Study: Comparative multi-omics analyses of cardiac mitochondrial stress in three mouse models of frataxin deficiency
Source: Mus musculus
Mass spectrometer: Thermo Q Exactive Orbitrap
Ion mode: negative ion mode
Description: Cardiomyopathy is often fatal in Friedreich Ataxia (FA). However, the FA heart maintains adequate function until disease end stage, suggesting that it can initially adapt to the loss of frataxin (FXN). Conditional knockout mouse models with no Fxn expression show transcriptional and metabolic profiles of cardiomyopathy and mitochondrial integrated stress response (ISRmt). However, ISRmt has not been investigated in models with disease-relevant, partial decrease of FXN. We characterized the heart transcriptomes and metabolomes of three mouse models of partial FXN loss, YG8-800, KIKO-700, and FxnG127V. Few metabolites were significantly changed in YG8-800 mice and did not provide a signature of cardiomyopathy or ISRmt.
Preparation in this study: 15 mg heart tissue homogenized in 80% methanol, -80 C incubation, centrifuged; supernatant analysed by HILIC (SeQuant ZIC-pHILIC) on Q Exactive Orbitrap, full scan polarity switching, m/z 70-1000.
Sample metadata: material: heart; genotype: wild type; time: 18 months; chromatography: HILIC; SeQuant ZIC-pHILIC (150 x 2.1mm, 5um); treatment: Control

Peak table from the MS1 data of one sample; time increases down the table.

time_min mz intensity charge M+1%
12.92 199.001 5.5e4 - -
12.92 672.913 5.0e4 - -
12.92 139.007 4.4e4 - -
12.92 177.004 4.4e4 - -
12.92 341.025 3.0e4 - -
12.92 177.032 3.0e4 - -
12.92 112.955 2.8e4 - -
12.92 456.981 2.8e4 - -
12.92 770.889 2.6e4 - -
12.92 187.987 2.5e4 - -
12.94 629.135 1.1e5 1 24
12.94 356.579 1.1e5 2 31
12.94 714.165 9.0e4 1 30
12.94 177.048 3.2e4 - -
12.94 145.087 2.8e4 - -
12.94 205.035 2.7e4 - -
12.94 350.055 2.6e4 - -
12.94 198.899 2.5e4 - -
12.97 115.040 2.8e5 - -
12.97 289.033 1.7e5 1 12
12.97 432.856 4.5e4 - -
12.97 289.017 3.9e4 - -
12.97 221.984 3.5e4 - -
12.97 119.039 3.3e4 - -
12.97 208.018 3.0e4 - -
12.97 195.992 2.9e4 - -
12.97 164.994 2.8e4 - -
12.99 222.008 3.6e4 - -
12.99 812.142 3.4e4 - -
12.99 267.029 3.1e4 - -
13.01 334.880 3.3e5 1 6
13.01 250.003 9.1e4 - -
13.01 387.010 7.9e4 - -
13.01 304.991 5.3e4 - -
13.01 198.893 4.5e4 - -
13.01 352.890 3.8e4 - -
13.01 428.856 3.6e4 - -
13.03 103.004 3.2e5 - -
13.03 163.025 1.5e5 - -
13.03 240.018 1.4e5 - -
